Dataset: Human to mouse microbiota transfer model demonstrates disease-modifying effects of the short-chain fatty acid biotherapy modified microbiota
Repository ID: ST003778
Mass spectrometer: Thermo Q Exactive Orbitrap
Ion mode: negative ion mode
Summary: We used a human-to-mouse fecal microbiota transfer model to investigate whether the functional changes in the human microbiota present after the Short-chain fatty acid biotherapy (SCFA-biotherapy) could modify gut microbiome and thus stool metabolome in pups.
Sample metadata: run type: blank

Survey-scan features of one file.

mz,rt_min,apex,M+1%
450.8414,10.68,2.2e5,-
106.0409,10.74,3.8e5,-
90.9712,10.95,4.6e5,-
100.9960,10.98,2.2e5,-
96.9696,11.24,3.8e5,-
90.9712,11.26,4.9e5,-
101.9807,11.32,2.3e5,-
154.0573,11.38,3.3e5,-
101.9807,11.43,4.2e5,-
102.9897,11.43,2.4e5,-
145.9706,11.46,2.2e5,-
146.9658,11.47,3.2e6,-
100.9960,11.47,2.6e5,-
116.9284,11.51,5.4e5,-
105.9358,11.51,2.1e5,-
238.0953,11.55,7.6e5,-
216.1133,11.60,2.1e6,-
278.0879,11.60,2.3e5,-
215.1090,11.63,2.3e5,-
96.9696,11.65,4.3e5,-
344.0594,11.66,2.1e5,-
559.8135,11.68,4.3e5,-
100.9796,11.69,2.3e5,-
100.9969,11.71,2.5e5,-
100.9728,11.74,1.9e5,-
579.8104,11.83,4.6e5,-
96.9696,11.86,4.0e5,-
100.9736,11.89,2.1e5,-
754.0792,11.89,2.0e5,-
206.0464,11.91,2.4e5,-
100.9784,11.92,2.6e5,-
188.9214,11.92,2.4e5,-
738.7571,11.96,3.9e5,-
718.7595,11.97,8.0e5,-
665.7776,11.97,4.9e5,-
707.7669,11.97,1.9e5,-
96.9696,12.05,4.9e5,-
930.6883,12.06,7.8e5,-
568.8311,12.06,2.3e5,-
683.4374,12.06,2.1e5,-
